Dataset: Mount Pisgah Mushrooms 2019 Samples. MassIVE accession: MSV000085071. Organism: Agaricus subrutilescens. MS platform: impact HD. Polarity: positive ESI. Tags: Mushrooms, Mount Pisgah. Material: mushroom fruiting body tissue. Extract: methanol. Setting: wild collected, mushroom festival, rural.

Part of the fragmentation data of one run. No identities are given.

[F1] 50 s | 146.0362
# m/z (Th),Rel. Int. (%)
84.013,8.3
89.008,7.0
90.015,9.8
91.024,100.0
92.027,10.5
115.027,31.1
116.030,10.9
117.031,90.0
118.038,94.7
119.042,6.6
128.026,6.4
142.040,8.0
143.049,45.5
144.056,54.8

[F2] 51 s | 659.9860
# m/z (Th),Rel. Int. (%)
129.079,8.3
130.040,12.9
146.039,10.8
170.038,5.8
188.051,100.0
189.052,13.3
205.078,49.1
249.048,27.6
250.046,8.5
447.133,7.2
453.131,6.5
458.130,5.7
657.340,6.1
658.381,5.5

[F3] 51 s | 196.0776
# m/z (Th),Rel. Int. (%)
91.024,18.9
94.012,10.9
108.029,8.9
109.037,27.0
118.013,10.6
118.038,63.5
119.046,14.3
121.038,57.4
133.040,36.2
134.043,9.5
135.043,26.5
137.035,35.2
150.068,100.0
151.071,10.2

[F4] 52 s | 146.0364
# m/z (Th),Rel. Int. (%)
84.013,6.3
90.016,8.6
91.024,100.0
92.027,9.6
115.028,25.1
116.028,11.0
117.031,77.1
118.038,62.2
119.043,7.4
127.030,6.3
142.041,6.4
143.049,47.2
144.056,49.0
146.037,4.4

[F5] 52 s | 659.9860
# m/z (Th),Rel. Int. (%)
132.054,8.2
146.038,6.9
147.037,7.7
159.068,7.1
188.051,100.0
189.054,20.0
205.079,41.2
206.083,9.8
227.063,8.9
244.114,8.6
249.047,41.7
252.122,6.6
453.135,9.3
456.149,9.1

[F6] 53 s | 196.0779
# m/z (Th),Rel. Int. (%)
91.024,19.6
103.026,15.7
107.020,14.4
109.037,33.2
118.015,11.1
118.038,77.9
119.045,22.3
121.038,60.3
123.055,12.6
133.040,35.7
135.043,37.1
137.036,56.5
150.068,100.0
151.068,12.9

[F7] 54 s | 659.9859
# m/z (Th),Rel. Int. (%)
116.045,5.4
130.039,9.2
146.036,8.3
159.068,6.3
185.076,6.7
188.050,100.0
189.054,17.7
205.078,44.0
215.123,5.7
227.063,7.1
249.045,15.7
265.013,5.3
436.110,5.7
469.114,9.6

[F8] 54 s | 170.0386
# m/z (Th),Rel. Int. (%)
115.027,100.0
116.028,8.4
140.025,5.8
141.032,11.2
142.041,26.9
170.038,43.2

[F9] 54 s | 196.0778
# m/z (Th),Rel. Int. (%)
91.025,19.8
103.026,13.1
105.041,15.0
107.021,12.8
109.037,15.8
118.015,14.5
118.038,66.4
121.039,47.0
123.054,14.8
133.040,31.6
135.043,24.4
137.034,24.5
150.068,100.0
151.071,11.0

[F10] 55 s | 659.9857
# m/z (Th),Rel. Int. (%)
129.074,5.0
130.038,8.3
146.035,5.6
159.069,8.8
188.051,100.0
189.056,11.2
205.079,29.6
227.062,10.2
249.048,18.7
313.177,4.8
408.132,11.3
453.144,12.2
457.092,5.0
469.120,5.6

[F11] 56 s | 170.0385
# m/z (Th),Rel. Int. (%)
115.027,100.0
116.029,8.7
141.033,6.3
142.041,23.2
170.039,40.6

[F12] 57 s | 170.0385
# m/z (Th),Rel. Int. (%)
115.027,100.0
116.029,9.1
141.033,7.0
142.041,24.2
170.038,37.8

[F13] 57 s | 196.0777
# m/z (Th),Rel. Int. (%)
91.024,17.9
103.026,12.4
105.042,13.6
107.022,11.4
108.030,9.4
118.014,11.7
118.038,54.6
119.044,19.4
121.038,50.3
123.054,12.8
133.040,27.9
135.043,23.6
137.036,13.9
150.068,100.0

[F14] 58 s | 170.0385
# m/z (Th),Rel. Int. (%)
115.027,100.0
116.028,13.2
140.025,4.2
141.033,4.7
142.041,27.2
170.038,47.8

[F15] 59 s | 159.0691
# m/z (Th),Rel. Int. (%)
91.024,5.6
105.041,10.9
115.027,78.0
116.026,15.1
117.030,100.0
118.035,13.1
130.040,99.6
131.046,13.7
132.056,88.1
133.059,8.3
140.026,11.0
142.040,37.4
143.047,15.3
159.069,20.2

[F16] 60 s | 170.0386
# m/z (Th),Rel. Int. (%)
115.027,100.0
116.029,8.7
141.032,7.4
142.041,19.8
170.039,39.6

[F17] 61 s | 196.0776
# m/z (Th),Rel. Int. (%)
91.025,16.4
103.026,12.1
105.042,16.1
107.021,16.9
109.038,7.8
118.015,11.2
118.038,43.9
119.046,18.0
121.039,40.8
123.056,10.2
133.039,24.6
135.043,26.2
137.035,9.8
150.068,100.0

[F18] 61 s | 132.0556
# m/z (Th),Rel. Int. (%)
79.023,4.9
89.008,10.9
90.016,14.0
103.025,17.4
105.016,6.5
105.042,4.1
106.038,6.2
115.027,24.3
116.030,4.3
117.031,100.0
118.034,7.2
130.040,63.4
132.056,25.0

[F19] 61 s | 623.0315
# m/z (Th),Rel. Int. (%)
188.051,13.3
331.942,8.4
351.952,5.3
393.963,16.9
413.972,10.0
415.968,9.1
455.983,12.8
457.979,6.1
475.991,13.2
477.985,26.7
540.004,72.8
541.005,7.2
558.015,22.8
623.031,100.0

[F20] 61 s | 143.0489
# m/z (Th),Rel. Int. (%)
89.008,14.2
90.016,6.3
91.024,39.9
115.027,100.0
116.031,15.7
117.032,42.8
118.038,17.0
127.029,9.4
128.024,10.3
140.025,4.9
141.033,6.2
143.049,82.3

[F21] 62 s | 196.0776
# m/z (Th),Rel. Int. (%)
91.024,22.3
103.025,11.6
105.040,12.5
107.022,12.0
109.036,9.7
118.015,11.0
118.039,56.2
119.045,24.2
121.038,41.5
133.040,28.7
135.042,28.1
137.036,12.4
150.068,100.0
161.038,10.8

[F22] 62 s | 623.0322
# m/z (Th),Rel. Int. (%)
188.051,8.8
331.942,6.2
351.950,6.5
393.965,17.4
413.969,10.8
415.967,10.1
455.984,16.8
457.979,5.6
475.990,17.1
477.986,28.3
540.004,80.5
541.006,11.0
558.015,26.6
623.032,100.0

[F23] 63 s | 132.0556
# m/z (Th),Rel. Int. (%)
89.009,11.4
90.017,20.9
102.015,5.6
103.026,20.0
104.023,4.8
105.017,8.6
105.042,9.5
106.012,6.4
115.027,43.2
116.026,5.9
117.030,100.0
118.032,13.4
130.039,73.6
132.054,26.2

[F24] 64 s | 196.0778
# m/z (Th),Rel. Int. (%)
91.023,23.0
105.042,11.3
107.021,15.5
108.028,11.6
109.036,9.8
118.013,10.4
118.038,46.2
119.045,13.0
121.038,43.6
123.056,9.9
133.040,20.6
135.043,24.3
137.036,10.6
150.068,100.0

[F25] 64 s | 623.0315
# m/z (Th),Rel. Int. (%)
188.050,5.0
289.929,5.2
331.943,6.4
351.950,6.4
393.963,13.4
413.971,9.7
415.967,12.0
455.983,14.1
475.989,12.8
477.986,27.3
540.003,74.9
541.005,10.1
558.014,22.6
623.030,100.0

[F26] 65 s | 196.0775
# m/z (Th),Rel. Int. (%)
91.024,16.8
103.025,10.8
105.042,10.9
107.022,14.8
108.028,12.8
118.014,13.8
118.038,65.7
119.045,17.2
121.039,39.7
123.054,11.1
133.039,35.5
135.043,27.2
137.035,12.0
150.068,100.0

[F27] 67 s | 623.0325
# m/z (Th),Rel. Int. (%)
289.931,4.7
331.943,7.9
351.951,5.9
393.963,15.1
413.973,10.1
415.964,8.4
455.983,13.6
475.990,19.7
477.985,28.4
478.980,4.0
540.004,77.7
541.007,8.5
558.015,24.4
623.032,100.0

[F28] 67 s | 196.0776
# m/z (Th),Rel. Int. (%)
91.023,23.3
105.041,12.0
107.022,14.9
108.027,13.0
117.032,7.5
118.016,16.7
118.039,72.8
119.044,13.1
121.039,46.0
123.054,16.4
133.040,34.4
135.043,27.1
137.036,12.1
150.068,100.0

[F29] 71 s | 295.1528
# m/z (Th),Rel. Int. (%)
84.013,6.1
86.066,8.0
119.021,5.0
120.054,31.1
136.037,100.0
164.071,11.1
166.063,6.9

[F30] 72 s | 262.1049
# m/z (Th),Rel. Int. (%)
86.064,16.3
103.025,12.0
120.054,51.5
132.055,25.5
144.056,34.3
146.037,16.5
159.069,37.7
170.038,26.2
171.070,21.4
188.051,11.6
189.081,22.2
198.086,12.7
216.095,100.0
262.102,16.6
